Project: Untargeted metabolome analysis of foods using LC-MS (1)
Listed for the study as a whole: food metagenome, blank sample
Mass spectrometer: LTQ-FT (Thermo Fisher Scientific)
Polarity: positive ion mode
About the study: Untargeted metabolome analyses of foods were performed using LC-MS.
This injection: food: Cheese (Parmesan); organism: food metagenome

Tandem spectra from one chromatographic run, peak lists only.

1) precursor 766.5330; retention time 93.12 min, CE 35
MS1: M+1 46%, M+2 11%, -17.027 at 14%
- 279.200 (2)
- 291.281 (7)
- 292.256 (3)
- 335.230 (4)
- 352.997 (6)
- 511.336 (2)
- 661.106 (2)
- 662.339 (4)
- 706.444 (4)
- 749.319 (72)
- 750.321 (100)

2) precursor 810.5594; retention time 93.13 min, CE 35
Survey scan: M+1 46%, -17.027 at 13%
- 291.350 (6)
- 292.293 (3)
- 309.068 (2)
- 335.092 (8)
- 387.281 (2)
- 397.098 (2)
- 398.070 (2)
- 441.230 (3)
- 442.187 (2)
- 529.399 (3)
- 530.206 (3)
- 619.385 (3)
- 669.512 (3)
- 750.494 (3)
- 794.387 (100)
- 795.465 (66)

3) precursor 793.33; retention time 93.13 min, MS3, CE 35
- 247.189 (6)
- 279.369 (10)
- 283.210 (12)
- 288.888 (17)
- 291.183 (9)
- 317.313 (42)
- 335.049 (6)
- 342.963 (15)
- 441.317 (14)
- 468.798 (15)
- 469.504 (4)
- 485.312 (23)
- 633.907 (5)
- 667.764 (24)
- 705.666 (23)
- 732.825 (6)
- 749.484 (100)
- 775.037 (10)
- 775.868 (22)

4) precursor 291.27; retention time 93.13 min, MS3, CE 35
- 84.749 (9)
- 119.031 (7)
- 146.986 (35)
- 164.967 (8)
- 177.300 (9)
- 207.015 (5)
- 247.243 (100)

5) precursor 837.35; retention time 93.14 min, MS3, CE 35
- 247.464 (17)
- 253.239 (9)
- 279.073 (72)
- 291.150 (47)
- 295.194 (39)
- 296.713 (17)
- 298.883 (16)
- 305.403 (17)
- 309.270 (25)
- 311.339 (19)
- 323.136 (24)
- 334.732 (69)
- 343.318 (45)
- 403.289 (12)
- 449.118 (31)
- 468.857 (73)
- 485.342 (35)
- 529.193 (32)
- 599.430 (41)
- 749.072 (29)
- 793.268 (67)
- 818.872 (100)

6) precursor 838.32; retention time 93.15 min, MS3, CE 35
- 291.158 (89)
- 297.131 (27)
- 309.036 (68)
- 317.519 (18)
- 334.971 (98)
- 343.220 (20)
- 397.308 (65)
- 431.247 (19)
- 441.066 (48)
- 485.325 (58)
- 510.795 (21)
- 513.494 (41)
- 529.382 (36)
- 601.338 (56)
- 644.960 (24)
- 711.278 (93)
- 731.213 (49)
- 748.718 (30)
- 749.684 (23)
- 792.895 (100)
- 793.699 (51)
- 819.181 (41)

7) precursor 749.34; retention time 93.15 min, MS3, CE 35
- 235.136 (33)
- 247.031 (81)
- 279.094 (31)
- 291.191 (100)
- 299.412 (27)
- 309.079 (47)
- 317.282 (44)
- 335.056 (56)
- 342.983 (55)
- 353.233 (68)
- 378.926 (27)
- 397.129 (39)
- 423.217 (26)
- 469.380 (41)
- 485.152 (24)
- 513.541 (29)
- 528.897 (22)
- 573.303 (41)
- 602.651 (24)
- 623.567 (24)
- 661.534 (72)
- 705.332 (35)

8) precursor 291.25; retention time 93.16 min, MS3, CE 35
- 147.011 (18)
- 214.364 (100)
- 221.066 (22)
- 247.342 (89)

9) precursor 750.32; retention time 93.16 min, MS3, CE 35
- 247.126 (17)
- 254.938 (12)
- 291.332 (100)
- 292.345 (35)
- 299.180 (9)
- 309.313 (17)
- 317.245 (13)
- 318.379 (15)
- 335.200 (58)
- 336.336 (13)
- 353.325 (29)
- 441.229 (31)
- 466.884 (11)
- 469.318 (14)
- 485.494 (13)
- 536.253 (10)
- 561.590 (9)
- 580.388 (11)
- 623.117 (26)
- 661.379 (19)
- 705.353 (79)
- 706.221 (21)

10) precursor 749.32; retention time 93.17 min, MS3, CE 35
- 245.155 (16)
- 255.342 (44)
- 291.407 (43)
- 301.407 (16)
- 309.240 (42)
- 319.050 (22)
- 335.327 (43)
- 361.253 (16)
- 425.144 (37)
- 441.143 (17)
- 446.912 (19)
- 459.348 (21)
- 485.503 (26)
- 529.308 (20)
- 554.996 (21)
- 557.197 (20)
- 617.329 (32)
- 623.413 (22)
- 661.398 (54)
- 685.753 (24)
- 704.880 (52)
- 705.636 (100)

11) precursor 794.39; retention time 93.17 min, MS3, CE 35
- 248.080 (14)
- 289.208 (18)
- 291.225 (67)
- 335.318 (67)
- 362.092 (22)
- 397.170 (17)
- 432.394 (100)
- 456.102 (13)
- 511.872 (31)
- 618.561 (18)
- 661.360 (36)
- 662.352 (13)
- 668.308 (58)
- 705.040 (14)
- 706.406 (69)
- 716.432 (71)
- 776.358 (40)

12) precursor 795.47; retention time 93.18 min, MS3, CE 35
- 264.135 (30)
- 266.650 (64)
- 291.230 (53)
- 306.357 (35)
- 309.289 (83)
- 309.964 (64)
- 318.468 (59)
- 333.141 (32)
- 353.112 (100)
- 354.154 (49)
- 467.228 (40)
- 486.430 (28)
- 538.463 (32)
- 574.232 (55)
- 602.605 (32)
- 608.302 (28)
- 618.616 (34)
- 662.693 (74)
- 668.369 (56)
- 688.084 (70)
- 705.937 (39)
- 706.545 (47)

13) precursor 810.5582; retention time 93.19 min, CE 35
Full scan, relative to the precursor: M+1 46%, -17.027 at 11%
- 291.294 (9)
- 335.207 (4)
- 353.134 (3)
- 441.155 (2)
- 485.156 (2)
- 573.331 (2)
- 661.280 (2)
- 667.493 (3)
- 705.256 (2)
- 749.402 (5)
- 793.315 (100)

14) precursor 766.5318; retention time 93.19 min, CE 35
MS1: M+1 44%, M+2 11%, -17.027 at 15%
- 291.239 (9)
- 335.282 (4)
- 353.097 (2)
- 397.132 (2)
- 441.166 (2)
- 623.380 (2)
- 661.404 (3)
- 705.392 (5)
- 749.418 (100)

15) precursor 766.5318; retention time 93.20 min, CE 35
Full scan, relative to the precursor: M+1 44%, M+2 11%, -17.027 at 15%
- 264.963 (3)
- 291.191 (8)
- 309.194 (4)
- 317.337 (2)
- 335.314 (3)
- 353.066 (4)
- 379.019 (2)
- 397.156 (2)
- 441.201 (4)
- 623.321 (4)
- 661.359 (4)
- 705.308 (6)
- 706.394 (2)
- 749.355 (100)
- 750.335 (77)

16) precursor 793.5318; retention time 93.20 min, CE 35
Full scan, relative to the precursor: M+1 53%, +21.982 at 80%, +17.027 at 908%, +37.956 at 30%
- 291.164 (100)
- 293.141 (33)
- 299.063 (49)
- 309.053 (62)
- 333.410 (26)
- 343.272 (23)
- 367.071 (27)
- 397.408 (51)
- 411.260 (26)
- 459.538 (33)
- 529.183 (64)
- 555.581 (39)
- 637.717 (27)
- 661.658 (23)
- 667.715 (39)
- 687.005 (29)
- 705.506 (25)
- 717.493 (33)
- 723.040 (25)
- 749.223 (92)
- 757.061 (25)
- 775.355 (68)

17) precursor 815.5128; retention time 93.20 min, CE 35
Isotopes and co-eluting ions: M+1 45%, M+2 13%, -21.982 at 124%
- 375.245 (6)
- 419.271 (3)
- 435.443 (3)
- 463.456 (6)
- 464.341 (3)
- 479.322 (2)
- 507.518 (5)
- 523.422 (5)
- 551.528 (21)
- 552.422 (4)
- 567.494 (9)
- 568.493 (2)
- 595.569 (4)
- 596.530 (2)
- 689.590 (13)
- 690.603 (3)
- 729.536 (100)
- 730.559 (26)
- 743.471 (5)
- 744.582 (3)
- 797.392 (4)

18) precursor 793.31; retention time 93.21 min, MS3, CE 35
- 235.014 (18)
- 289.083 (6)
- 291.181 (46)
- 299.119 (7)
- 305.178 (43)
- 309.062 (9)
- 319.383 (13)
- 335.184 (71)
- 343.193 (16)
- 355.174 (7)
- 361.560 (9)
- 385.143 (8)
- 387.307 (15)
- 397.208 (42)
- 425.023 (14)
- 469.467 (34)
- 573.365 (13)
- 617.460 (29)
- 667.304 (46)
- 686.850 (8)
- 705.438 (44)
- 749.550 (100)

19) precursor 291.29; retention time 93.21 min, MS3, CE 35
- 147.030 (33)
- 165.031 (11)
- 247.111 (100)

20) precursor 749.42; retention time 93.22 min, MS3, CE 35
- 235.137 (16)
- 247.182 (24)
- 254.977 (18)
- 265.045 (17)
- 279.217 (10)
- 291.159 (57)
- 317.469 (21)
- 335.201 (100)
- 353.273 (22)
- 363.314 (15)
- 379.493 (12)
- 397.156 (25)
- 403.246 (9)
- 467.313 (21)
- 469.261 (11)
- 485.272 (29)
- 529.444 (19)
- 535.023 (21)
- 573.320 (26)
- 617.268 (11)
- 623.379 (82)
- 705.533 (48)

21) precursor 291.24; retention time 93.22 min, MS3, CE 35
- 84.932 (9)
- 119.015 (13)
- 126.045 (4)
- 144.903 (4)
- 165.179 (9)
- 189.009 (11)
- 247.340 (100)

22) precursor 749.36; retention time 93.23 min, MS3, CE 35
- 253.178 (6)
- 255.152 (18)
- 265.157 (9)
- 289.434 (26)
- 291.272 (46)
- 306.870 (13)
- 309.015 (33)
- 317.089 (9)
- 327.354 (26)
- 335.088 (56)
- 349.051 (17)
- 353.131 (6)
- 396.840 (12)
- 404.892 (17)
- 429.130 (9)
- 449.209 (13)
- 485.844 (33)
- 572.933 (15)
- 617.440 (35)
- 623.302 (24)
- 661.434 (44)
- 705.349 (100)

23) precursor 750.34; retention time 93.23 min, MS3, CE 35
- 218.932 (22)
- 247.207 (54)
- 255.043 (26)
- 263.672 (19)
- 273.386 (25)
- 291.281 (100)
- 292.030 (39)
- 299.159 (28)
- 309.092 (35)
- 335.128 (57)
- 336.068 (34)
- 343.342 (62)
- 353.095 (26)
- 397.438 (25)
- 485.127 (47)
- 492.496 (21)
- 557.284 (22)
- 617.494 (47)
- 618.531 (19)
- 661.461 (48)
- 705.441 (44)
- 706.380 (43)

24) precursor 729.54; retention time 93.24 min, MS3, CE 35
- 243.049 (10)
- 287.077 (13)
- 302.017 (16)
- 315.049 (11)
- 331.205 (25)
- 375.466 (16)
- 376.498 (13)
- 391.486 (10)
- 435.246 (47)
- 437.516 (12)
- 447.295 (9)
- 462.993 (23)
- 463.600 (27)
- 464.337 (27)
- 479.369 (86)
- 507.459 (51)
- 523.511 (61)
- 551.557 (100)
- 552.613 (61)
- 567.392 (74)
- 570.530 (10)
- 595.448 (38)

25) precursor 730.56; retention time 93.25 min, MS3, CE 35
- 204.758 (44)
- 244.150 (26)
- 288.343 (89)
- 303.368 (35)
- 376.650 (64)
- 463.816 (43)
- 464.554 (92)
- 551.572 (100)
- 552.705 (55)
- 568.308 (24)
- 596.521 (33)

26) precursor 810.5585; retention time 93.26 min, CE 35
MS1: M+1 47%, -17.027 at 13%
- 264.901 (3)
- 291.276 (9)
- 335.113 (5)
- 353.238 (5)
- 397.303 (3)
- 441.149 (3)
- 485.119 (3)
- 667.297 (3)
- 705.423 (3)
- 749.455 (5)
- 793.397 (100)

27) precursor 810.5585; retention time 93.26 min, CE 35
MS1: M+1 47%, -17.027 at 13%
- 291.176 (6)
- 292.229 (2)
- 309.087 (3)
- 335.131 (6)
- 353.145 (3)
- 397.145 (3)
- 485.284 (2)
- 705.377 (5)
- 749.364 (5)
- 793.359 (100)
- 794.411 (29)

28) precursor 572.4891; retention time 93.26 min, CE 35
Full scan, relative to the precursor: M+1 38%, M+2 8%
- 299.229 (18)
- 327.362 (59)
- 355.295 (14)
- 383.451 (33)
- 411.445 (20)
- 439.418 (100)

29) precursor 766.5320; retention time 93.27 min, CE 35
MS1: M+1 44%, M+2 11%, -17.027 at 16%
- 291.192 (6)
- 308.922 (2)
- 335.174 (4)
- 353.190 (4)
- 397.252 (2)
- 441.124 (2)
- 623.537 (2)
- 661.400 (4)
- 662.499 (2)
- 705.502 (4)
- 706.350 (3)
- 749.356 (100)
- 750.477 (65)

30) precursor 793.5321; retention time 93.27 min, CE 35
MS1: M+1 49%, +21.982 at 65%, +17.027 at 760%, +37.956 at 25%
- 247.260 (22)
- 253.002 (15)
- 291.344 (100)
- 299.319 (11)
- 309.203 (19)
- 335.111 (59)
- 353.184 (45)
- 378.981 (24)
- 396.964 (14)
- 425.425 (18)
- 441.227 (30)
- 529.382 (20)
- 557.445 (13)
- 573.388 (34)
- 617.249 (23)
- 661.225 (41)
- 662.264 (19)
- 667.353 (30)
- 678.518 (12)
- 705.290 (47)
- 749.358 (89)
- 774.679 (32)

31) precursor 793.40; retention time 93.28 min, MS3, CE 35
- 261.298 (10)
- 265.123 (13)
- 291.267 (100)
- 309.040 (32)
- 319.304 (15)
- 335.105 (47)
- 393.195 (14)
- 397.380 (14)
- 423.386 (24)
- 441.245 (12)
- 469.610 (33)
- 485.317 (18)
- 513.630 (25)
- 529.469 (29)
- 557.617 (13)
- 573.354 (62)
- 613.671 (21)
- 661.108 (22)
- 687.030 (15)
- 705.689 (44)
- 749.471 (46)
- 775.385 (20)

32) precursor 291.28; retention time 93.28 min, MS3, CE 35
- 85.141 (25)
- 102.382 (16)
- 147.112 (89)
- 247.224 (100)

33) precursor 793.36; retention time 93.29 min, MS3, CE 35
- 264.776 (12)
- 281.316 (22)
- 289.094 (20)
- 291.289 (100)
- 305.097 (23)
- 306.692 (13)
- 309.017 (11)
- 334.931 (32)
- 396.936 (9)
- 441.626 (11)
- 469.156 (53)
- 528.764 (21)
- 535.463 (28)
- 573.026 (5)
- 661.010 (6)
- 705.391 (26)
- 749.475 (63)
- 775.332 (15)

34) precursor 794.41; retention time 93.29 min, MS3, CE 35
- 264.978 (16)
- 267.248 (12)
- 278.975 (18)
- 291.204 (100)
- 299.277 (41)
- 308.051 (18)
- 317.404 (31)
- 318.531 (23)
- 319.310 (24)
- 335.195 (29)
- 341.159 (12)
- 353.142 (32)
- 441.189 (28)
- 469.582 (15)
- 555.467 (11)
- 557.344 (18)
- 573.320 (23)
- 601.335 (19)
- 661.339 (21)
- 687.409 (15)
- 705.368 (12)
- 749.437 (74)

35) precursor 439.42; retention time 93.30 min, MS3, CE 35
- 126.855 (10)
- 137.153 (31)
- 139.547 (5)
- 150.783 (24)
- 155.001 (83)
- 165.429 (5)
- 172.944 (3)
- 182.971 (34)
- 192.820 (3)
- 200.268 (3)
- 211.054 (100)
- 221.466 (10)
- 228.975 (7)
- 239.174 (13)
- 266.889 (3)
- 402.469 (3)

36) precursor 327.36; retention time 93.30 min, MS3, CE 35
- 94.990 (13)
- 98.978 (37)
- 126.914 (4)
- 137.088 (11)
- 154.389 (12)
- 155.019 (100)

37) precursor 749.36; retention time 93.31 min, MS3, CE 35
- 219.081 (12)
- 247.407 (14)
- 291.160 (29)
- 299.407 (19)
- 309.264 (12)
- 317.523 (10)
- 335.072 (36)
- 343.082 (14)
- 353.142 (29)
- 359.003 (9)
- 361.274 (6)
- 377.085 (7)
- 397.153 (28)
- 511.130 (17)
- 529.119 (18)
- 557.234 (6)
- 617.345 (34)
- 623.211 (43)
- 625.571 (13)
- 661.400 (48)
- 705.407 (100)
- 731.108 (32)

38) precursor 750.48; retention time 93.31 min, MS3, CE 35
- 235.113 (46)
- 265.121 (22)
- 273.480 (32)
- 291.132 (37)
- 292.374 (82)
- 309.342 (43)
- 335.165 (100)
- 336.125 (37)
- 353.414 (31)
- 354.218 (46)
- 423.361 (25)
- 441.853 (59)
- 470.242 (42)
- 486.034 (31)
- 517.353 (26)
- 529.509 (31)
- 580.463 (30)
- 601.355 (24)
- 618.310 (70)
- 624.270 (71)
- 662.367 (82)
- 706.462 (72)

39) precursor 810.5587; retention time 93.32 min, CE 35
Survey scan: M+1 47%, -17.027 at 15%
- 291.309 (9)
- 309.121 (2)
- 335.270 (2)
- 485.330 (2)
- 511.220 (3)
- 705.404 (6)
- 749.326 (4)
- 793.358 (100)
- 794.403 (34)

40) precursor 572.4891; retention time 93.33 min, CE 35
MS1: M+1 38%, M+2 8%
- 299.327 (16)
- 327.376 (52)
- 355.341 (15)
- 383.341 (32)
- 411.451 (20)
- 439.419 (100)

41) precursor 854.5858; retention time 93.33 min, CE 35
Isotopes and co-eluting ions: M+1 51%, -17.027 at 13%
- 291.326 (4)
- 335.088 (4)
- 353.190 (2)
- 397.240 (2)
- 441.137 (5)
- 485.090 (6)
- 529.362 (3)
- 555.166 (3)
- 573.181 (3)
- 599.185 (2)
- 617.424 (2)
- 661.303 (2)
- 749.346 (4)
- 793.536 (4)
- 836.798 (7)
- 837.444 (100)

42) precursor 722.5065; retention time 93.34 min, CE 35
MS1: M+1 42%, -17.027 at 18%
- 264.986 (2)
- 291.204 (8)
- 308.963 (3)
- 335.103 (4)
- 353.147 (3)
- 579.288 (4)
- 617.313 (5)
- 661.370 (4)
- 705.302 (100)

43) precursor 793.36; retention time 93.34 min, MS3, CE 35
- 265.071 (11)
- 273.271 (19)
- 291.339 (100)
- 299.058 (14)
- 305.420 (14)
- 323.332 (17)
- 335.328 (23)
- 353.189 (14)
- 361.131 (11)
- 403.177 (18)
- 424.871 (31)
- 439.896 (11)
- 447.125 (11)
- 475.376 (10)
- 485.204 (31)
- 511.518 (14)
- 513.261 (18)
- 617.420 (18)
- 667.159 (28)
- 705.480 (57)
- 748.932 (35)
- 749.636 (13)

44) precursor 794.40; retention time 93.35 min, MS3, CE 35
- 255.240 (10)
- 279.221 (13)
- 291.313 (100)
- 299.278 (19)
- 309.100 (11)
- 343.078 (14)
- 353.209 (12)
- 367.144 (10)
- 371.647 (19)
- 379.514 (9)
- 397.175 (15)
- 405.215 (9)
- 431.460 (12)
- 441.319 (41)
- 485.120 (18)
- 557.413 (16)
- 558.238 (15)
- 579.253 (12)
- 667.237 (46)
- 705.387 (49)
- 706.584 (11)
- 749.506 (42)

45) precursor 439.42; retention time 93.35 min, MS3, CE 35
- 126.901 (11)
- 137.281 (22)
- 145.379 (11)
- 154.951 (100)
- 173.112 (11)
- 183.051 (19)
- 201.351 (3)
- 211.045 (54)
- 229.350 (13)
- 239.108 (60)
- 257.551 (2)
- 269.178 (2)
- 313.441 (4)

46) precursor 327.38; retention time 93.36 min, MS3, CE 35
- 94.985 (3)
- 98.904 (19)
- 127.044 (4)
- 136.928 (2)
- 152.597 (6)
- 154.946 (100)
- 165.056 (3)

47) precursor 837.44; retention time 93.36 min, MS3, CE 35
- 335.305 (15)
- 353.284 (34)
- 385.135 (21)
- 397.132 (14)
- 509.623 (16)
- 511.139 (23)
- 555.199 (20)
- 661.313 (45)
- 679.448 (12)
- 711.461 (15)
- 793.575 (100)
- 819.325 (26)

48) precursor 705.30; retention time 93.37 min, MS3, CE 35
- 207.114 (19)
- 221.268 (19)
- 223.425 (16)
- 247.136 (39)
- 279.199 (17)
- 291.256 (46)
- 304.967 (23)
- 309.079 (30)
- 335.245 (90)
- 353.386 (46)
- 387.445 (17)
- 397.307 (36)
- 441.343 (15)
- 466.634 (16)
- 484.681 (26)
- 491.159 (28)
- 561.734 (30)
- 573.264 (17)
- 579.230 (59)
- 616.770 (31)
- 617.700 (40)
- 661.170 (100)

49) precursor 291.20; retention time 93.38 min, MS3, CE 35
- 121.024 (44)
- 159.101 (15)
- 164.971 (14)
- 247.285 (100)

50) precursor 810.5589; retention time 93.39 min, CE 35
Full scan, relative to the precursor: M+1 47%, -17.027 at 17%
- 265.060 (3)
- 291.301 (9)
- 308.944 (2)
- 334.713 (2)
- 335.332 (3)
- 353.266 (4)
- 397.207 (2)
- 485.286 (3)
- 529.492 (3)
- 667.250 (3)
- 705.329 (4)
- 749.387 (4)
- 793.349 (100)
- 794.463 (39)

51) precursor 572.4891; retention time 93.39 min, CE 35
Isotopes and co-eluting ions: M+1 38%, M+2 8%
- 299.243 (19)
- 327.232 (56)
- 355.430 (16)
- 383.350 (33)
- 411.368 (17)
- 439.488 (100)

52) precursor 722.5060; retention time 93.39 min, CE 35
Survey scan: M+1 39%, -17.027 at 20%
- 291.275 (7)
- 317.168 (2)
- 335.130 (3)
- 579.319 (3)
- 617.213 (3)
- 661.432 (4)
- 705.306 (100)

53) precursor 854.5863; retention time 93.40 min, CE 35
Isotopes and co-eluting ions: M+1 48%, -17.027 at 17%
- 289.167 (4)
- 291.332 (4)
- 317.305 (3)
- 335.266 (3)
- 441.258 (2)
- 485.161 (3)
- 573.205 (3)
- 617.153 (2)
- 687.180 (2)
- 731.067 (2)
- 749.392 (5)
- 793.341 (3)
- 837.384 (100)

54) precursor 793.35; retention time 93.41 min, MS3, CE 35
- 236.955 (21)
- 247.191 (35)
- 253.261 (26)
- 265.061 (56)
- 291.171 (73)
- 308.992 (57)
- 317.290 (96)
- 335.259 (25)
- 343.203 (52)
- 361.171 (47)
- 425.258 (41)
- 431.316 (24)
- 485.281 (44)
- 529.207 (18)
- 535.196 (26)
- 555.322 (42)
- 573.343 (35)
- 599.693 (25)
- 617.487 (61)
- 661.484 (36)
- 667.682 (26)
- 705.349 (100)

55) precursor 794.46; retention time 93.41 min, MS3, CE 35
- 231.196 (32)
- 235.138 (16)
- 265.224 (27)
- 281.071 (73)
- 291.248 (61)
- 299.465 (35)
- 305.396 (16)
- 309.148 (39)
- 334.448 (16)
- 350.981 (20)
- 353.319 (31)
- 361.331 (28)
- 441.409 (73)
- 485.501 (50)
- 511.307 (41)
- 529.090 (51)
- 573.509 (100)
- 623.386 (25)
- 667.382 (41)
- 705.382 (61)
- 730.996 (39)
- 749.549 (42)

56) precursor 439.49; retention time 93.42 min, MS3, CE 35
- 127.024 (9)
- 137.076 (62)
- 154.983 (43)
- 183.046 (57)
- 192.931 (9)
- 211.019 (100)
- 213.290 (13)
- 221.365 (12)
- 228.931 (14)
- 239.106 (42)
- 285.318 (11)

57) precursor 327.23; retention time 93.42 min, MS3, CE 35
- 95.024 (14)
- 98.944 (11)
- 137.093 (4)
- 154.938 (100)

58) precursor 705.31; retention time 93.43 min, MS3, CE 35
- 247.269 (67)
- 254.967 (13)
- 273.128 (17)
- 291.217 (100)
- 299.741 (12)
- 309.055 (31)
- 322.552 (14)
- 335.168 (58)
- 343.224 (21)
- 358.938 (17)
- 379.110 (13)
- 397.013 (15)
- 421.127 (18)
- 431.384 (29)
- 441.280 (22)
- 447.418 (30)
- 469.417 (13)
- 485.416 (15)
- 535.397 (13)
- 579.171 (44)
- 617.473 (33)
- 661.279 (44)

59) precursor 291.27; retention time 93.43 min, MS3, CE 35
- 134.900 (7)
- 147.223 (84)
- 163.150 (7)
- 164.927 (39)
- 247.296 (100)

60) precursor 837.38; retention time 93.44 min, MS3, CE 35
- 271.031 (57)
- 422.887 (100)

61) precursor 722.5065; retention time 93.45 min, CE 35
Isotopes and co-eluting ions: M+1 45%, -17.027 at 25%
- 291.193 (6)
- 309.072 (3)
- 335.151 (5)
- 353.177 (3)
- 579.180 (2)
- 617.346 (3)
- 661.370 (6)
- 705.302 (100)

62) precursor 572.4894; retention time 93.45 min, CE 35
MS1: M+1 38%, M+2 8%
- 299.219 (23)
- 300.260 (6)
- 327.258 (71)
- 328.308 (17)
- 355.358 (17)
- 383.363 (33)
- 384.353 (9)
- 411.372 (22)
- 412.429 (4)
- 439.417 (100)
- 440.441 (47)

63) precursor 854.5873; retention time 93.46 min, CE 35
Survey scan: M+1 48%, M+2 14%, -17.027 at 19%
- 291.325 (5)
- 308.963 (2)
- 335.155 (3)
- 397.320 (5)
- 423.091 (3)
- 441.213 (3)
- 557.471 (3)
- 711.271 (4)
- 749.297 (6)
- 793.223 (6)
- 836.904 (25)
- 837.528 (100)
